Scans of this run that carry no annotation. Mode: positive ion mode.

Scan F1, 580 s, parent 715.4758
Large (20-100%):
715.479
Small (0-20%):
95.085,217.115,263.244,283.266,307.266,308.265,309.280,310.282,408.320,684.457,712.007,712.453,712.554,712.999,713.465,713.548,713.606

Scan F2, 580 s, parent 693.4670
Large (20-100%):
307.262,309.280,693.467
Small (0-20%):
197.137,223.173,271.207,283.263,323.110,336.226,493.655,678.679,690.109,690.475,690.545,690.998,691.434,691.485,691.956

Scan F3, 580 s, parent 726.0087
Large (20-100%):
87.043,95.087,177.113,307.262,309.280,503.385,670.329,693.967,721.363,722.530,722.948,722.982,723.439,723.502,723.575,724.010,724.490,726.013

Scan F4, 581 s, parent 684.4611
Large (20-100%):
684.460
Small (0-20%):
215.122,283.266,307.260,308.267,309.279,310.278,401.217,449.293,532.322,673.467,680.717,680.969,681.212,681.490,681.985,682.470,682.788

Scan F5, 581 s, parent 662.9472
Large (20-100%):
660.468,662.949
Small (0-20%):
141.125,209.126,221.185,243.128,283.267,307.268,308.043,309.277,369.340,482.332,585.240,614.666,659.749,659.965,660.081,660.965

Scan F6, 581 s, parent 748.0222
Large (20-100%):
137.140,307.263,309.276,715.975,739.503,745.490,748.013
Small (0-20%):
283.271,310.277,311.287,322.288,567.377,662.955,740.004,744.502,744.998,746.461,746.518

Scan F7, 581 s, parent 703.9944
Large (20-100%):
123.100,133.084,177.099,283.264,307.263,309.281,310.278,373.233,671.458,696.490,700.475,701.470,701.992,702.457
Small (0-20%):
81.070,376.275,383.202,427.359

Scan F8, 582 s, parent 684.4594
Large (20-100%):
684.459
Small (0-20%):
95.087,283.271,284.265,307.261,308.267,309.278,310.283,680.713,680.980,681.201,681.449,681.981,682.149,682.413,682.482,682.560,682.767

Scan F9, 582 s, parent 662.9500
Large (20-100%):
661.444,662.952
Small (0-20%):
83.091,255.155,261.129,277.129,283.270,305.240,309.282,325.159,380.240,414.323,651.959,659.452,659.527,660.430,660.470,660.974

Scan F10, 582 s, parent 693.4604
Large (20-100%):
309.279,693.467
Small (0-20%):
107.084,188.779,265.247,283.267,303.194,307.233,307.262,308.274,310.276,311.289,690.477,690.927,690.982,691.405,691.477,691.556

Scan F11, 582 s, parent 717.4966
Large (20-100%):
715.478,715.980
Small (0-20%):
89.060,307.264,309.281,310.282,684.452,714.449,715.565,717.487

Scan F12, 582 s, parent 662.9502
Large (20-100%):
662.949
Small (0-20%):
117.090,137.134,225.059,279.178,307.264,309.273,310.287,495.300,625.382,659.180,659.479,659.527,659.966,660.460,660.857,660.962,661.437

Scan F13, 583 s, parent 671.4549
Large (20-100%):
671.452
Small (0-20%):
117.091,123.113,157.122,263.236,277.201,283.262,307.270,309.288,311.895,374.181,453.295,559.158,581.314,668.449,669.427,669.471,669.934

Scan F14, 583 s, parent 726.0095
Large (20-100%):
307.264,308.268,309.281,310.274,693.466,693.966,717.986,722.489,723.478,723.512,723.572,723.995,724.035,726.005
Small (0-20%):
415.256,502.130,722.811,723.618

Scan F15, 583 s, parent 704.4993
Large (20-100%):
133.090,307.265,309.273,310.283,672.475,695.989,701.450,701.503,701.603,702.469,702.933,704.490
Small (0-20%):
81.033,511.272,654.285,675.458,691.218,696.975

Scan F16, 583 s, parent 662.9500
Large (20-100%):
662.948
Small (0-20%):
81.070,177.127,195.809,283.263,307.261,309.278,310.284,469.257,607.391,648.711,652.454,659.456,659.498,659.960,660.468,660.966,661.411

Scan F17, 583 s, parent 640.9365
Large (20-100%):
263.241,638.446,638.953,639.412,640.938
Small (0-20%):
117.089,251.043,283.107,303.076,310.283,311.292,472.979,496.307,523.004,547.025,605.514,637.947,638.332

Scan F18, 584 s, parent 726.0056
Large (20-100%):
283.263,307.262,308.267,309.281,718.014,722.494,722.984,723.473,724.484,726.007
Small (0-20%):
101.059,263.234,311.292,537.304,693.541,701.483,719.490,723.996

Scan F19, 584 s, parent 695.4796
Large (20-100%):
693.466,693.965
Small (0-20%):
307.261,309.277,310.285,691.957,692.455,692.979,695.475

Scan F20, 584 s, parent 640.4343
Large (20-100%):
638.448,640.433
Small (0-20%):
80.948,83.086,166.085,195.152,221.197,250.242,307.261,309.291,310.284,321.279,329.230,407.375,607.453,636.921,637.412,638.388

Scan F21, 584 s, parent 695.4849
Large (20-100%):
693.464,693.966
Small (0-20%):
109.116,265.256,307.262,309.277,671.441,692.444,692.493,692.891,692.943,692.978

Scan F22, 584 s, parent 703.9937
Large (20-100%):
261.132,307.266,309.273,310.306,351.287,375.193,391.270,429.287,537.315,602.887,662.645,671.776,695.483,700.976,701.504,701.569,701.956,704.003

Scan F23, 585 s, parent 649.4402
Large (20-100%):
647.410,649.444
Small (0-20%):
108.083,265.249,280.268,283.262,307.263,309.281,330.234,381.753,452.738,483.810,519.329,646.411,646.745,646.961,647.095,647.527

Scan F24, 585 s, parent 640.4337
Large (20-100%):
638.444,640.434
Small (0-20%):
225.084,252.141,263.228,283.269,307.265,309.275,310.287,314.286,399.310,415.917,518.484,579.022,599.404,636.910,637.440,637.949

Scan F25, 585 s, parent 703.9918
Large (20-100%):
81.072,306.307,307.258,309.275,310.260,310.287,504.274,576.902,579.352,618.714,671.465,700.594,700.972,701.997,702.170,702.458

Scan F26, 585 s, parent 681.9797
Large (20-100%):
123.119,239.138,265.248,267.188,307.261,308.272,309.280,385.234,392.163,427.305,673.456,676.213,678.470,678.524,679.479,679.944,679.975,680.464

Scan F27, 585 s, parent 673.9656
Large (20-100%):
671.453,671.950,672.459
Small (0-20%):
175.134,186.124,227.812,265.256,307.264,309.277,310.281,337.100,337.702,454.976,553.373,670.445,672.262,672.320,673.965

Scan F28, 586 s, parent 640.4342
Large (20-100%):
640.435
Small (0-20%):
283.256,293.208,309.277,318.749,380.246,409.278,467.309,578.957,592.156,608.443,609.414,609.814,618.446,637.488,637.544,638.362,638.445

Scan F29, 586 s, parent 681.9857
Large (20-100%):
193.161,273.197,307.267,309.280,537.281,649.431,649.939,664.432,669.439,673.974,674.469,678.465,678.962,679.456,679.527,680.425,680.471,681.980

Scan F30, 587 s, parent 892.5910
Large (20-100%):
309.281,888.572,889.097,889.600,890.087,890.585,891.077,892.589
Small (0-20%):
283.274,561.450,594.862,805.040,807.006,809.027,861.051,888.114,889.038,890.904

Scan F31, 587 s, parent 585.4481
Large (20-100%):
585.445
Small (0-20%):
172.871,177.104,232.098,248.861,279.121,289.225,309.272,387.228,482.293,527.271,574.923,575.743,577.307,579.997,582.401,583.228,583.948

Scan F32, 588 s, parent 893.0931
Large (20-100%):
890.575,891.073,893.094
Small (0-20%):
133.086,283.261,309.284,310.281,499.792,728.492,810.555,811.533,813.528,889.095,889.527,889.596,889.937,890.107,890.353

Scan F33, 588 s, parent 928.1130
Large (20-100%):
309.281,925.592,928.117
Small (0-20%):
143.111,283.258,310.280,678.495,757.517,824.555,842.574,923.566,923.614,924.103,924.622,925.093,925.126,925.258,926.581

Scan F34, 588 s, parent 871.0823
Large (20-100%):
867.573,869.067,869.575,871.083
Small (0-20%):
125.103,157.124,283.264,308.268,309.284,441.965,728.490,728.985,846.547,867.644,868.068,868.111,868.571,868.665

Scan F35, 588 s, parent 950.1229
Large (20-100%):
309.278,948.621,950.124
Small (0-20%):
149.134,177.111,865.065,867.092,868.562,869.551,871.073,893.098,946.120,946.551,946.626,947.141,947.643,948.110,948.144

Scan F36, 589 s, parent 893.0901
Large (20-100%):
890.569,891.081,893.098
Small (0-20%):
248.250,283.293,284.268,309.276,310.280,750.462,862.092,889.078,889.186,889.221,889.614,889.706,890.049,890.082,890.282

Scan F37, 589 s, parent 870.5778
Large (20-100%):
869.072,870.578
Small (0-20%):
147.117,283.265,284.267,309.276,513.334,782.526,783.513,789.510,832.199,835.556,866.584,866.813,867.574,867.884,868.094,868.568

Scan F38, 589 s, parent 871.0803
Large (20-100%):
309.277,871.078
Small (0-20%):
283.257,310.285,353.303,438.295,531.380,617.409,850.031,866.582,867.085,867.559,867.677,868.085,868.549,868.608,869.066,869.579

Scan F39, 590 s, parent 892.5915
Large (20-100%):
309.278,892.593
Small (0-20%):
310.287,750.484,808.536,809.040,813.530,814.547,862.075,888.583,888.647,889.082,889.605,890.099,890.585,890.627,890.939,891.090

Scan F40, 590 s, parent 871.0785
Large (20-100%):
871.080
Small (0-20%):
133.079,135.115,213.146,283.267,309.280,441.358,791.516,792.525,866.590,867.013,867.089,867.590,868.067,868.566,868.592,869.077,869.571

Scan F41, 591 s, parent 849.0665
Large (20-100%):
309.279,847.049,849.066
Small (0-20%):
211.072,283.260,310.280,769.602,773.028,821.548,822.551,824.542,845.066,845.510,845.565,845.662,846.073,846.556,847.548

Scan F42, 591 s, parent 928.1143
Large (20-100%):
928.117
Small (0-20%):
309.280,337.230,840.058,848.566,849.067,849.183,849.568,871.075,892.581,924.098,924.577,924.628,924.975,925.095,925.139,925.628,926.130

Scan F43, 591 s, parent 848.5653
Large (20-100%):
848.564
Small (0-20%):
177.132,283.261,309.277,313.207,399.327,658.412,770.054,813.521,817.539,844.559,845.063,845.514,845.564,846.081,846.523,846.563,847.055

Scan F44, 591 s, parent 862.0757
Large (20-100%):
862.076
Small (0-20%):
283.264,309.282,310.280,583.388,780.511,805.551,826.550,827.062,839.593,846.542,851.083,858.077,858.562,859.085,859.578,860.087,860.563

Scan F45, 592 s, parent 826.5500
Large (20-100%):
826.549
Small (0-20%):
115.078,261.134,283.261,309.282,310.281,750.514,802.519,822.221,822.552,822.899,823.231,823.557,823.625,823.897,824.060,824.544,825.047

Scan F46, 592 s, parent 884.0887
Large (20-100%):
884.088
Small (0-20%):
283.267,309.278,310.281,804.544,848.559,849.064,880.096,880.268,880.490,880.584,880.650,880.935,881.099,881.585,881.676,882.100,882.581

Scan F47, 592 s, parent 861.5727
Large (20-100%):
861.574
Small (0-20%):
233.174,283.263,309.278,310.289,311.295,780.517,783.523,826.543,857.252,857.581,857.881,858.068,858.560,858.669,859.087,859.587,860.065

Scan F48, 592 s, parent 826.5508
Large (20-100%):
824.536,826.551
Small (0-20%):
283.261,309.278,309.312,795.040,816.046,822.238,822.491,822.571,822.904,823.052,823.237,823.522,823.557,823.623,824.062,825.043

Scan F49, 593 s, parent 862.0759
Large (20-100%):
862.075
Small (0-20%):
283.266,284.261,309.279,310.282,311.894,699.462,782.545,783.031,826.548,857.564,857.891,858.067,858.575,859.088,859.592,860.081,860.572

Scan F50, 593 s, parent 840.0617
Large (20-100%):
840.062
Small (0-20%):
283.272,284.266,309.279,310.279,760.515,804.543,836.058,836.562,836.911,837.067,837.229,837.578,837.644,837.813,837.918,838.079,838.548

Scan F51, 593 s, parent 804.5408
Large (20-100%):
804.536
Small (0-20%):
142.898,283.265,284.263,309.279,310.283,314.708,599.392,800.524,800.638,801.042,801.539,802.051,802.145,802.524,802.857,802.891,803.032

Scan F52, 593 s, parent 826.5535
Large (20-100%):
826.551
Small (0-20%):
89.060,215.127,283.260,291.270,309.280,310.278,761.014,822.227,822.544,822.898,823.058,823.232,823.563,824.064,824.533,824.578,825.039

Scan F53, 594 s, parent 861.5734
Large (20-100%):
861.573
Small (0-20%):
283.266,309.277,310.281,775.011,781.008,782.526,783.030,804.529,826.539,827.041,827.545,829.592,857.568,858.070,858.573,859.089,859.595

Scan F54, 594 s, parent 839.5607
Large (20-100%):
839.559
Small (0-20%):
283.262,307.261,309.279,310.283,758.501,804.532,805.049,806.552,822.562,835.554,836.057,836.553,836.903,837.075,837.242,837.576,837.796

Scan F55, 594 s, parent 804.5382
Large (20-100%):
804.541
Small (0-20%):
265.255,283.261,284.267,309.279,310.282,432.789,767.510,800.552,800.847,801.051,801.530,801.639,802.056,802.201,802.528,802.879,803.025

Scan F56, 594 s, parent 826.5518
Large (20-100%):
826.551
Small (0-20%):
283.262,284.266,309.278,310.285,745.492,795.540,796.022,822.222,822.546,822.908,823.059,823.226,823.552,823.922,824.063,824.570,825.042

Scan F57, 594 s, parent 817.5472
Large (20-100%):
817.547
Small (0-20%):
89.059,283.270,309.276,310.282,641.934,693.870,782.528,783.009,783.080,783.532,807.565,813.539,813.634,814.040,814.544,815.058,815.550

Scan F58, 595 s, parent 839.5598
Large (20-100%):
839.559
Small (0-20%):
283.259,309.280,310.281,758.497,758.995,804.533,805.039,806.547,828.554,829.075,835.564,836.058,836.563,837.068,837.238,837.577,837.907

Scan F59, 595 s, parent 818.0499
Large (20-100%):
818.048
Small (0-20%):
133.084,265.249,283.261,284.270,309.278,310.286,736.003,755.166,782.518,783.017,792.510,814.047,814.542,815.055,815.568,816.071,816.542

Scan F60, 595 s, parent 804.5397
Large (20-100%):
804.538
Small (0-20%):
81.072,283.261,284.267,309.279,310.282,311.293,669.386,771.534,773.527,774.011,800.631,801.038,801.524,802.011,802.063,802.525,802.894
